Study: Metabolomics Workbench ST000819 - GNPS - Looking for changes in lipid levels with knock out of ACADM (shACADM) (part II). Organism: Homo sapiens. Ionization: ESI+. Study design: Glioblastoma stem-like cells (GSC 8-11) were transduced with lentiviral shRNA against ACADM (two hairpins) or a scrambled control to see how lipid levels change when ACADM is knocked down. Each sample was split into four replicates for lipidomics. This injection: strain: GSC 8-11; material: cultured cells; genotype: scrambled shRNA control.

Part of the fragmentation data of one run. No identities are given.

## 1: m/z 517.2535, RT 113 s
458.291; 100%,
517.259; 100%,
119.086; 34%,
413.266; 21%,
414.276; 12%,
328.286; 10%,
457.288; 9%,
104.109; 8%,
131.005; 6%,
133.066; 6%

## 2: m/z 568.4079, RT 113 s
510.354; 100%,
568.407; 14%,
184.073; 12%,
492.344; 8%,
104.108; 3%

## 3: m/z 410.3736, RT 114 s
410.375; 100%,
59.063; 28%,
393.339; 2%,
132.138; 1%,
323.213; 1%,
223.130; 1%,
133.083; 1%,
352.324; 1%,
132.146; 1%

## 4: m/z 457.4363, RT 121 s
457.434; 100%,
88.114; 64%,
88.077; 8%,
336.328; 3%,
375.306; 3%,
59.062; 3%,
440.256; 2%,
100.111; 1%

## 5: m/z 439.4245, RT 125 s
439.425; 100%,
88.113; 52%,
422.356; 15%,
352.320; 9%,
239.147; 4%,
240.152; 3%,
133.086; 3%,
376.319; 2%,
89.060; 2%,
88.077; 2%

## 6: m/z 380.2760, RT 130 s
380.277; 100%,
250.177; 46%,
222.147; 37%,
221.175; 32%,
193.143; 28%,
334.272; 16%,
266.172; 16%,
378.263; 16%,
238.142; 12%,
81.020; 8%

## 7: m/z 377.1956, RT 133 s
377.197; 100%,
256.965; 44%,
295.195; 22%,
317.192; 17%,
360.310; 6%,
202.174; 5%,
342.275; 5%,
218.169; 5%,
133.085; 4%,
316.992; 4%

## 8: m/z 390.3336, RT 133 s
390.334; 100%,
355.284; 12%,
349.053; 5%,
355.244; 5%,
373.325; 4%,
349.256; 3%,
373.295; 3%,
295.184; 2%,
373.314; 2%,
373.221; 2%

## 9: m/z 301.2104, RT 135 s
301.212; 100%,
180.977; 14%,
241.041; 4%,
284.192; 3%,
284.270; 3%,
214.154; 3%,
284.300; 2%,
266.181; 2%,
283.283; 2%,
248.173; 2%

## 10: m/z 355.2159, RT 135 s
295.194; 100%,
338.342; 31%,
355.219; 22%,
313.207; 4%,
59.065; 4%,
321.316; 3%

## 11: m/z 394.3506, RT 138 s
377.324; 100%,
394.350; 56%,
195.124; 34%,
133.083; 12%,
88.111; 6%,
377.279; 6%,
89.059; 5%,
149.020; 5%,
331.286; 5%,
353.202; 4%

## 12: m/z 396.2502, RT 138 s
295.196; 100%,
396.251; 71%,
237.150; 34%,
355.216; 33%,
379.263; 33%,
287.250; 19%,
336.195; 18%,
379.319; 13%,
379.297; 12%,
59.064; 12%

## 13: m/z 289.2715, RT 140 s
272.227; 100%,
109.104; 26%,
147.115; 26%,
254.214; 25%,
236.218; 22%,
218.196; 19%,
254.230; 18%,
191.178; 17%,
59.066; 15%,
113.063; 13%

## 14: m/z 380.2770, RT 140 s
380.277; 100%,
222.146; 70%,
193.143; 65%,
250.177; 57%,
221.175; 48%,
334.270; 32%,
238.140; 18%,
81.019; 17%,
266.173; 16%,
178.121; 14%

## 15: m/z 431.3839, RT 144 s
431.390; 100%,
74.099; 31%,
371.225; 22%,
312.297; 22%,
228.196; 2%,
88.114; 2%,
311.309; 2%,
59.062; 2%,
368.344; 2%,
348.192; 2%

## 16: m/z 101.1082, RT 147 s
101.110; 100%,
59.064; 43%,
60.049; 12%,
56.064; 6%,
84.089; 5%

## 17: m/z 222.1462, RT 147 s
222.148; 100%,
180.974; 42%,
102.966; 23%,
163.050; 20%,
204.136; 19%,
98.971; 16%,
187.098; 14%,
140.001; 11%,
87.048; 4%,
180.117; 3%

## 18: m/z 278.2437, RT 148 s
158.012; 100%,
98.976; 27%,
261.246; 19%,
218.034; 14%,
243.122; 6%,
218.066; 6%,
158.999; 5%,
218.042; 5%,
104.988; 3%,
243.089; 2%

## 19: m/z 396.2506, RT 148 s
396.248; 100%,
209.115; 49%,
295.194; 20%,
336.179; 17%,
88.115; 15%,
338.208; 13%,
379.302; 11%,
194.089; 8%,
238.122; 7%,
238.114; 4%

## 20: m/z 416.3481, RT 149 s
416.348; 100%,
59.063; 52%,
399.247; 13%,
399.335; 6%,
88.112; 4%,
399.304; 3%,
299.158; 2%,
398.323; 1%,
235.895; 1%,
399.190; 1%

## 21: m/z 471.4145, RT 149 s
471.413; 100%,
88.112; 82%,
118.120; 25%,
413.295; 7%,
413.363; 7%,
88.077; 6%,
454.234; 4%,
413.257; 4%,
411.180; 4%,
118.087; 3%

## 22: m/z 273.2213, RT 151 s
273.220; 100%,
256.262; 37%,
258.198; 16%,
201.161; 8%,
145.100; 4%,
256.237; 4%,
111.078; 3%,
188.117; 3%,
173.092; 3%,
149.131; 3%

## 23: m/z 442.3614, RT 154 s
442.363; 100%,
88.113; 44%,
59.064; 34%,
89.117; 11%,
327.294; 11%,
407.258; 9%,
425.304; 6%,
322.217; 5%,
425.356; 3%,
355.337; 3%

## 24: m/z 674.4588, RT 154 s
674.463; 100%,
545.315; 46%,
527.297; 25%,
601.367; 24%,
323.185; 21%,
489.245; 19%,
471.241; 18%,
657.437; 18%,
433.187; 18%,
415.175; 14%

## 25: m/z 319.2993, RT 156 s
319.299; 100%,
123.121; 12%,
301.294; 10%,
302.209; 8%,
258.966; 7%,
95.086; 6%,
302.148; 6%,
81.074; 5%,
240.983; 5%,
135.110; 5%

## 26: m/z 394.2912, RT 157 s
394.294; 100%,
377.324; 42%,
195.124; 33%,
250.174; 14%,
222.151; 12%,
133.087; 10%,
89.063; 8%,
348.284; 7%,
151.089; 6%,
177.110; 6%

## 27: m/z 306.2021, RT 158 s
306.203; 100%,
289.259; 14%,
260.195; 11%,
219.175; 7%,
271.122; 7%,
113.059; 6%,
88.113; 6%,
271.235; 5%,
227.204; 5%,
121.095; 5%

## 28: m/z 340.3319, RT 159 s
59.064; 100%,
340.330; 47%,
323.249; 9%,
323.186; 7%,
198.186; 6%,
282.279; 4%,
239.136; 3%,
102.091; 3%,
323.137; 3%,
323.219; 3%

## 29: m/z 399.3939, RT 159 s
354.336; 100%,
336.323; 67%,
399.391; 54%,
319.296; 35%,
299.163; 29%,
301.286; 22%,
199.069; 17%,
337.307; 13%,
228.196; 12%,
339.288; 11%

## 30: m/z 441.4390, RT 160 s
441.441; 100%,
88.113; 77%,
354.337; 9%,
381.251; 4%,
88.075; 4%,
381.243; 3%,
59.072; 3%,
381.262; 3%,
383.311; 3%,
383.303; 2%

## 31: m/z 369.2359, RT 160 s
369.236; 100%,
295.194; 51%,
88.115; 31%,
309.212; 20%,
351.354; 11%,
352.314; 10%,
324.326; 7%,
310.179; 5%,
128.947; 4%,
59.061; 4%

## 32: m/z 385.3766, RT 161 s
324.324; 100%,
385.378; 89%,
59.064; 6%,
368.262; 3%,
350.318; 3%,
367.341; 3%,
176.156; 2%

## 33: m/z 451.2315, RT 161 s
451.232; 100%,
377.194; 19%,
391.208; 13%,
361.194; 9%,
212.996; 6%,
434.347; 5%,
416.248; 4%,
369.237; 3%,
120.968; 3%,
59.067; 2%

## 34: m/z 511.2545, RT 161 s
451.232; 100%,
511.251; 40%,
377.195; 17%,
184.071; 6%,
213.003; 5%,
104.107; 4%,
391.211; 4%,
493.354; 4%,
180.973; 2%,
181.085; 2%

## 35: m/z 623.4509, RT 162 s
623.450; 100%,
293.207; 10%,
561.225; 6%,
563.342; 5%,
184.070; 5%,
614.948; 5%,
293.003; 5%,
89.061; 4%,
536.485; 4%,
353.269; 4%

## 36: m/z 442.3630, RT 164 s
442.365; 100%,
59.065; 34%,
407.252; 15%,
327.288; 14%,
88.114; 6%,
425.196; 4%,
384.317; 4%,
359.151; 3%,
383.149; 3%,
425.328; 2%

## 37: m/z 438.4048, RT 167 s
239.147; 100%,
421.352; 95%,
59.064; 32%,
250.175; 30%,
133.085; 23%,
251.185; 20%,
89.060; 14%,
266.175; 11%,
421.260; 11%,
280.189; 7%

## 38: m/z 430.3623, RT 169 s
430.366; 100%,
59.063; 37%,
413.339; 14%,
88.115; 13%,
185.148; 7%,
311.307; 7%,
296.191; 6%,
413.238; 5%,
395.313; 5%,
311.287; 4%

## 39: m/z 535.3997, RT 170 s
535.398; 100%,
526.888; 18%,
475.295; 6%,
177.112; 6%,
394.353; 5%,
133.087; 4%,
89.061; 3%,
527.385; 3%,
363.180; 3%,
419.224; 3%

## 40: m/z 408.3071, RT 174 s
250.177; 100%,
408.307; 70%,
221.174; 64%,
266.172; 39%,
362.302; 25%,
406.291; 24%,
81.020; 12%,
206.150; 9%,
178.119; 7%,
164.105; 7%

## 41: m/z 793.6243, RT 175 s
408.308; 100%,
793.626; 42%,
250.177; 28%,
221.174; 28%,
266.172; 13%,
406.292; 12%,
362.303; 12%,
220.167; 3%,
222.183; 3%,
249.170; 2%

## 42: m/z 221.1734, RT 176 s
203.114; 100%,
101.009; 87%,
143.055; 70%,
161.029; 59%,
203.078; 57%,
203.107; 48%,
161.099; 42%,
193.154; 42%,
143.017; 36%,
82.997; 27%

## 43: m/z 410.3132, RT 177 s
410.316; 100%,
251.179; 44%,
252.185; 29%,
250.178; 27%,
408.303; 24%,
222.177; 24%,
221.173; 23%,
364.310; 17%,
223.182; 16%,
267.177; 14%

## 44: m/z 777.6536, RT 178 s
777.650; 100%,
392.334; 62%,
234.204; 56%,
250.198; 30%,
204.194; 13%,
205.202; 13%,
233.195; 11%,
346.327; 9%,
390.321; 9%,
206.208; 7%

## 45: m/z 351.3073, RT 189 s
351.308; 100%,
334.310; 35%,
317.284; 17%,
109.101; 2%,
81.071; 2%,
95.087; 2%,
299.272; 2%,
135.116; 2%,
123.117; 2%,
121.100; 2%

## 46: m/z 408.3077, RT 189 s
250.178; 100%,
221.175; 73%,
408.309; 48%,
266.173; 33%,
362.303; 30%,
81.020; 16%,
220.167; 13%,
206.152; 13%,
178.120; 10%,
164.104; 8%

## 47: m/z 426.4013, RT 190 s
426.406; 100%,
367.283; 33%,
59.064; 33%,
239.150; 18%,
385.236; 14%,
325.224; 9%,
409.397; 9%,
237.146; 6%,
238.149; 6%,
267.144; 6%

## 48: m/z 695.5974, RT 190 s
351.308; 100%,
695.600; 52%,
580.533; 16%,
635.484; 3%,
350.308; 3%

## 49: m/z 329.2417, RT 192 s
329.244; 100%,
98.986; 18%,
312.228; 12%,
250.998; 8%,
294.204; 5%,
228.196; 5%,
174.989; 5%,
59.064; 5%,
312.161; 5%,
252.996; 4%

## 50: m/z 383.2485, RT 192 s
323.225; 100%,
383.245; 33%,
309.211; 9%,
366.352; 7%,
324.182; 6%,
324.226; 6%,
325.291; 5%,
247.239; 5%,
163.146; 2%,
59.071; 2%

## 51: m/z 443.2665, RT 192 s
323.224; 100%,
309.208; 86%,
383.246; 32%,
341.242; 4%,
383.283; 4%,
323.131; 3%,
328.291; 3%,
339.009; 3%

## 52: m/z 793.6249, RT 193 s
408.309; 100%,
793.627; 58%,
221.175; 51%,
250.178; 40%,
362.303; 20%,
266.173; 19%,
220.167; 8%,
294.165; 6%,
249.171; 5%,
222.182; 5%

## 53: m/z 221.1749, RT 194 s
101.008; 100%,
161.096; 75%,
143.055; 70%,
82.997; 50%,
143.022; 45%,
179.053; 45%,
161.027; 43%,
139.062; 40%,
138.067; 39%,
203.073; 36%

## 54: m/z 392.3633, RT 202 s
149.023; 100%,
150.026; 53%,
167.034; 13%,
59.064; 11%,
280.163; 9%,
168.037; 7%,
392.363; 7%,
279.159; 4%,
71.088; 3%,
262.150; 3%

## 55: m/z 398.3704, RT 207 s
88.114; 100%,
398.369; 80%,
352.360; 47%,
352.346; 27%,
89.116; 26%,
59.063; 22%,
335.335; 21%,
88.077; 15%,
381.372; 13%,
310.298; 12%

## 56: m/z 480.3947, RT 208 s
480.393; 100%,
463.377; 61%,
88.113; 35%,
445.368; 24%,
89.117; 15%,
427.350; 9%,
310.305; 6%,
417.371; 5%,
223.063; 4%,
403.349; 4%

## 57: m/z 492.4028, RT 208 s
102.128; 100%,
475.296; 77%,
492.401; 70%,
363.170; 55%,
419.233; 38%,
307.108; 17%,
251.047; 16%,
430.259; 16%,
149.022; 7%,
475.401; 6%

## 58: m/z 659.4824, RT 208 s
659.481; 100%,
350.329; 10%,
650.973; 7%,
599.312; 7%,
177.110; 6%,
349.328; 5%,
133.087; 5%,
624.493; 3%,
572.347; 3%,
561.459; 3%

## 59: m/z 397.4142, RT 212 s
88.113; 100%,
397.416; 30%,
88.078; 8%,
173.039; 2%,
323.220; 2%,
285.167; 2%

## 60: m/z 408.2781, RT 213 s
149.023; 100%,
391.283; 65%,
408.278; 49%,
348.257; 26%,
167.034; 15%,
279.159; 11%,
346.239; 4%,
261.146; 3%,
71.088; 3%,
113.134; 3%

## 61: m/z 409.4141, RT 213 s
392.287; 100%,
149.023; 96%,
100.113; 79%,
409.415; 59%,
150.027; 51%,
349.262; 45%,
167.035; 18%,
168.037; 11%,
280.162; 10%,
348.259; 9%

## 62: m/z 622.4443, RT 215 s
622.441; 100%,
312.316; 72%,
311.313; 63%,
562.269; 36%,
310.309; 32%,
184.073; 25%,
313.320; 24%,
313.150; 11%,
294.287; 8%,
488.227; 8%

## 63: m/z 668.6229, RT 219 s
310.311; 100%,
668.615; 26%,
293.284; 8%,
341.305; 4%,
275.274; 3%,
359.310; 2%,
184.073; 2%

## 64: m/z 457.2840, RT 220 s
457.282; 100%,
323.225; 84%,
397.263; 11%,
401.222; 7%,
397.294; 5%,
345.163; 3%

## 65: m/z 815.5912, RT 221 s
815.587; 100%,
457.283; 59%,
755.571; 29%,
323.227; 9%,
415.278; 6%,
663.546; 4%,
397.267; 4%,
681.520; 4%,
629.549; 3%,
663.514; 3%

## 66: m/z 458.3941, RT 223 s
458.390; 100%,
324.228; 60%,
398.294; 27%,
59.062; 21%,
323.225; 19%,
398.273; 17%,
88.111; 15%,
441.315; 11%,
402.235; 10%,
213.181; 8%

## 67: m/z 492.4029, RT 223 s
102.128; 100%,
492.401; 79%,
475.298; 55%,
363.170; 38%,
419.235; 34%,
307.106; 13%,
358.307; 5%,
251.044; 5%,
101.106; 5%,
475.399; 4%

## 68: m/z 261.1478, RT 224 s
98.977; 100%,
139.998; 42%,
158.997; 36%,
160.004; 26%,
159.030; 24%,
99.984; 23%,
160.033; 23%,
244.161; 21%,
201.058; 21%,
141.001; 18%

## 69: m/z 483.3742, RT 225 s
483.379; 100%,
474.865; 55%,
133.086; 10%,
177.112; 8%,
89.061; 7%,
466.354; 6%,
475.369; 6%,
448.383; 6%,
466.397; 5%,
329.298; 4%

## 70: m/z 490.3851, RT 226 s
490.390; 100%,
100.113; 45%,
473.395; 16%,
207.101; 7%,
183.136; 5%,
336.325; 3%,
149.024; 3%,
473.320; 2%,
165.089; 2%,
279.165; 2%

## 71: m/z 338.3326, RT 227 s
338.332; 100%,
321.306; 38%,
303.294; 12%,
95.087; 2%,
96.090; 2%,
69.072; 2%,
83.087; 2%,
256.252; 2%,
81.071; 2%,
227.222; 2%

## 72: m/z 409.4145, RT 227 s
149.023; 100%,
392.286; 83%,
150.026; 48%,
74.098; 28%,
409.410; 18%,
167.033; 12%,
280.163; 11%,
168.039; 7%,
279.161; 7%,
262.155; 6%

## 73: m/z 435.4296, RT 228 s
100.113; 100%,
435.430; 89%,
375.276; 51%,
374.278; 12%,
83.087; 10%,
352.197; 6%,
400.326; 5%,
373.274; 4%,
348.207; 3%,
88.115; 3%

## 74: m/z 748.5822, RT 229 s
413.265; 100%,
748.578; 35%,
358.306; 13%

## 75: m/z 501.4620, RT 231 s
501.460; 100%,
88.113; 66%,
88.077; 5%,
111.091; 4%,
413.270; 3%,
59.060; 2%,
483.315; 2%,
441.339; 2%,
102.134; 1%

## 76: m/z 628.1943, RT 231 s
371.099; 100%,
628.191; 84%,
355.069; 80%,
445.117; 25%,
223.062; 22%,
429.087; 14%,
281.050; 14%,
266.999; 14%,
341.018; 14%,
593.154; 8%

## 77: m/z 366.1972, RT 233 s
279.093; 100%,
88.114; 36%,
366.200; 36%,
201.047; 11%,
282.180; 6%,
223.103; 6%,
349.297; 6%,
331.256; 5%,
349.248; 4%,
324.199; 4%

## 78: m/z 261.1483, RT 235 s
98.976; 100%,
99.978; 34%,
141.006; 30%,
160.000; 27%,
158.996; 25%,
244.159; 20%,
160.036; 17%,
219.118; 16%,
139.999; 15%,
159.038; 15%

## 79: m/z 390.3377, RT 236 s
390.332; 100%,
355.282; 33%,
373.315; 24%,
355.250; 21%,
263.237; 13%,
203.167; 10%,
373.254; 8%,
355.222; 8%,
355.310; 7%,
88.113; 7%

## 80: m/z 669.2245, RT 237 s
669.218; 100%,
59.064; 14%,
346.304; 12%,
279.096; 8%,
279.151; 6%,
625.076; 6%,
609.274; 3%,
413.254; 3%,
186.074; 2%,
346.289; 2%

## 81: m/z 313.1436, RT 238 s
149.022; 100%,
91.055; 85%,
313.141; 55%,
205.085; 46%,
239.074; 11%,
296.226; 10%,
296.190; 9%,
59.063; 6%,
65.041; 5%,
212.109; 5%

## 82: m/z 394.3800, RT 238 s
394.378; 100%,
59.064; 96%,
195.121; 8%,
377.317; 7%,
150.025; 5%,
169.039; 4%,
151.023; 4%,
133.085; 3%,
151.033; 3%,
353.213; 2%

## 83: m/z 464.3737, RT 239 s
464.375; 100%,
74.097; 43%,
446.378; 21%,
355.071; 8%,
429.374; 5%,
400.365; 4%,
149.060; 3%,
88.116; 2%,
447.109; 2%,
447.372; 2%

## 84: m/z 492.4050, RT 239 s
102.129; 100%,
492.405; 77%,
475.295; 44%,
363.170; 38%,
419.238; 20%,
307.106; 14%,
251.046; 10%,
149.027; 5%,
391.281; 5%,
101.111; 4%

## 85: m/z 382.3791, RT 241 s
59.063; 100%,
382.378; 77%,
88.113; 4%

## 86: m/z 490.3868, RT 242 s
490.388; 100%,
100.113; 45%,
473.400; 12%,
207.101; 8%,
473.373; 4%,
165.091; 4%,
473.280; 4%,
455.377; 3%,
83.087; 3%,
149.021; 2%

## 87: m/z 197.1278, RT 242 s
155.082; 100%,
113.037; 82%,
179.114; 78%,
113.953; 62%,
154.977; 39%,
141.090; 29%,
155.982; 25%,
113.055; 22%,
112.053; 21%,
96.049; 18%

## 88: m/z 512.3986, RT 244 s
327.203; 100%,
495.384; 41%,
133.087; 29%,
435.342; 15%,
89.063; 15%,
452.376; 12%,
354.195; 11%,
177.111; 10%,
399.335; 10%,
283.181; 8%

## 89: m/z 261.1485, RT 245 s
98.975; 100%,
99.983; 52%,
201.094; 48%,
159.030; 46%,
158.996; 32%,
140.004; 25%,
201.022; 22%,
226.180; 19%,
160.031; 16%,
244.118; 15%

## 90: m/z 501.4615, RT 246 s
501.463; 100%,
88.114; 72%,
88.076; 4%,
111.089; 2%,
499.872; 1%

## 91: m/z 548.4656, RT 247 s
548.469; 100%,
88.113; 29%,
507.217; 2%,
486.847; 2%,
488.357; 1%,
475.403; 1%,
468.379; 1%,
513.405; 1%,
489.244; 1%,
489.263; 1%

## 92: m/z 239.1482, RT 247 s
163.075; 100%,
197.093; 85%,
105.033; 50%,
127.051; 37%,
155.044; 28%,
170.081; 22%,
84.084; 20%,
128.036; 18%,
169.094; 17%,
110.026; 16%

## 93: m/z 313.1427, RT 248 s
149.024; 100%,
91.055; 64%,
313.143; 57%,
205.085; 38%,
296.228; 19%,
212.132; 11%,
278.210; 9%,
59.062; 6%,
239.078; 5%,
170.045; 4%

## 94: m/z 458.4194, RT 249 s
458.418; 100%,
88.114; 89%,
441.329; 8%,
398.287; 7%,
351.339; 6%,
398.311; 5%,
315.171; 3%

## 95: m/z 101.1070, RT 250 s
101.109; 100%,
59.063; 44%,
60.047; 13%,
59.052; 7%,
55.059; 4%,
84.100; 3%,
56.060; 2%,
84.088; 1%

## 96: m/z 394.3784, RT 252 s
59.064; 100%,
394.377; 90%,
377.326; 9%,
151.027; 8%,
149.023; 7%,
150.025; 7%,
195.123; 6%,
209.087; 2%,
152.029; 2%

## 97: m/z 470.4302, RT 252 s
470.431; 100%,
59.063; 21%,
88.113; 19%,
383.205; 17%,
411.252; 12%,
453.294; 12%,
434.287; 12%,
393.238; 11%,
453.221; 9%,
453.359; 9%

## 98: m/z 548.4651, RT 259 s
548.466; 100%,
458.291; 91%,
88.112; 31%,
518.311; 25%,
360.318; 24%,
390.333; 6%,
181.082; 4%,
180.975; 4%,
488.309; 3%,
476.292; 3%

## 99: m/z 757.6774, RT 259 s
390.334; 100%,
360.323; 24%,
757.678; 19%

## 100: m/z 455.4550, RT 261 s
414.270; 100%,
88.115; 71%,
118.125; 44%,
88.077; 13%,
438.441; 9%,
438.360; 8%,
413.257; 5%,
302.147; 4%,
397.312; 4%,
413.275; 3%
